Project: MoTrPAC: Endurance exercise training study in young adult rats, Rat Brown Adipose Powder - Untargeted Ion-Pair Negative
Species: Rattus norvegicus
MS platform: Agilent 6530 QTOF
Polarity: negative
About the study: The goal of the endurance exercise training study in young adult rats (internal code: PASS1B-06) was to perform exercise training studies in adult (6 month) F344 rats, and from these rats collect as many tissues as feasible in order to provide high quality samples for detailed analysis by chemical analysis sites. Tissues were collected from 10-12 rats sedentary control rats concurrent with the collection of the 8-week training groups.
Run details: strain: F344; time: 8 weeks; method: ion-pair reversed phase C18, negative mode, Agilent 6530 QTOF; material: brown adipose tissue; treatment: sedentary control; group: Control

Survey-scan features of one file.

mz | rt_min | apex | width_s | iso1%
374.992 | 4.64 | 5.7e3 | 18 | -
611.924 | 4.64 | 2.6e3 | 64 | -
431.942 | 4.65 | 2.6e3 | 17 | -
349.939 | 4.65 | 2.5e3 | 38 | -
687.911 | 4.65 | 2.3e3 | 16 | 43
173.962 | 4.70 | 3.3e3 | 7 | -
103.921 | 4.70 | 3.2e3 | 8 | -
124.008 | 4.70 | 3.2e3 | 8 | -
303.990 | 4.70 | 2.5e3 | 9 | -
454.997 | 4.70 | 2.5e3 | 10 | -
552.976 | 4.70 | 2.4e3 | 10 | -
500.009 | 4.70 | 2.4e3 | 10 | -
527.095 | 4.70 | 2.3e3 | 6 | -
413.095 | 4.70 | 2.2e3 | 6 | -
322.061 | 4.72 | 1.1e4 | 9 | 17
246.075 | 4.72 | 1.0e4 | 6 | -
351.133 | 4.72 | 7.2e3 | 5 | -
99.926 | 4.72 | 6.6e3 | 23 | -
427.119 | 4.72 | 5.4e3 | 7 | -
442.083 | 4.72 | 5.3e3 | 6 | -
422.037 | 4.72 | 4.4e3 | 9 | -
419.030 | 4.72 | 4.2e3 | 8 | -
173.102 | 4.72 | 4.0e3 | 6 | -
445.092 | 4.72 | 3.7e3 | 6 | -
509.122 | 4.72 | 3.7e3 | 7 | -
443.089 | 4.72 | 3.4e3 | 4 | -
501.030 | 4.72 | 3.2e3 | 8 | -
372.993 | 4.72 | 3.1e3 | 9 | -
331.091 | 4.72 | 3.0e3 | 8 | -
328.078 | 4.72 | 2.9e3 | 7 | -
280.013 | 4.72 | 2.7e3 | 8 | -
512.983 | 4.72 | 2.6e3 | 6 | -
451.115 | 4.72 | 2.6e3 | 4 | -
580.025 | 4.72 | 2.6e3 | 7 | -
470.976 | 4.72 | 2.5e3 | 7 | -
537.003 | 4.72 | 2.4e3 | 10 | -
480.050 | 4.72 | 2.4e3 | 10 | -
255.105 | 4.72 | 2.4e3 | 9 | -
454.121 | 4.72 | 2.3e3 | 5 | -
524.086 | 4.72 | 2.2e3 | 5 | -
424.033 | 4.72 | 2.1e3 | 8 | -
562.052 | 4.72 | 2.1e3 | 6 | -
634.975 | 4.72 | 2.1e3 | 11 | -
404.064 | 4.74 | 7.3e3 | 9 | 20
340.034 | 4.74 | 5.9e3 | 9 | 28
504.039 | 4.74 | 3.7e3 | 9 | 39
498.020 | 4.74 | 3.2e3 | 7 | -
360.163 | 4.74 | 3.0e3 | 7 | -
337.927 | 4.74 | 2.9e3 | 11 | -
486.066 | 4.74 | 2.8e3 | 9 | -
436.149 | 4.74 | 2.6e3 | 5 | -
586.041 | 4.74 | 2.5e3 | 12 | -
346.056 | 4.74 | 2.3e3 | 7 | -
334.920 | 4.74 | 2.3e3 | 8 | -
482.992 | 4.74 | 2.2e3 | 4 | -
379.976 | 4.74 | 2.2e3 | 12 | -
337.026 | 4.75 | 8.2e3 | 8 | 31
159.940 | 4.75 | 3.2e3 | 77 | -
199.851 | 4.75 | 2.9e3 | 54 | -
582.014 | 4.75 | 2.1e3 | 5 | -
419.930 | 4.75 | 2.1e3 | 8 | -
476.959 | 4.77 | 2.4e3 | 53 | -
450.922 | 4.80 | 2.2e3 | 6 | -
394.960 | 4.85 | 2.9e3 | 41 | -
616.925 | 4.85 | 2.1e3 | 8 | -
412.933 | 4.87 | 2.6e3 | 42 | -
449.916 | 4.89 | 3.5e3 | 51 | -
223.020 | 4.89 | 2.2e3 | 10 | -
434.952 | 4.90 | 3.4e3 | 50 | -
347.946 | 4.94 | 6.3e3 | 54 | -
232.869 | 4.94 | 4.6e3 | 57 | -
531.920 | 4.94 | 3.1e3 | 48 | -
353.962 | 4.95 | 2.8e3 | 49 | -
657.949 | 4.97 | 2.5e3 | 9 | -
603.040 | 4.97 | 2.5e3 | 12 | -
625.878 | 4.97 | 2.3e3 | 67 | -
428.026 | 4.99 | 1.0e4 | 10 | 18
576.939 | 4.99 | 2.5e3 | 61 | -
645.089 | 5.00 | 4.0e3 | 11 | -
975.206 | 5.00 | 3.9e3 | 8 | 35
383.114 | 5.00 | 3.2e3 | 10 | -
286.060 | 5.00 | 2.9e3 | 8 | -
660.053 | 5.00 | 2.9e3 | 11 | -
569.103 | 5.02 | 8.0e3 | 11 | 18
627.017 | 5.02 | 2.8e3 | 13 | -
525.903 | 5.02 | 2.1e3 | 12 | -
318.975 | 5.05 | 2.8e3 | 69 | -
492.945 | 5.05 | 2.4e3 | 43 | 47
529.925 | 5.09 | 5.2e3 | 69 | -
491.964 | 5.09 | 2.9e3 | 59 | -
523.905 | 5.09 | 2.3e3 | 19 | -
534.923 | 5.09 | 2.1e3 | 30 | -
288.083 | 5.10 | 2.2e3 | 18 | -
658.944 | 5.10 | 2.2e3 | 24 | -
390.963 | 5.10 | 2.1e3 | 16 | -
531.979 | 5.12 | 2.6e3 | 79 | -
574.949 | 5.12 | 2.6e3 | 20 | -
516.956 | 5.14 | 3.4e3 | 62 | -
422.997 | 5.17 | 3.5e3 | 44 | -
431.942 | 5.17 | 2.1e3 | 35 | -
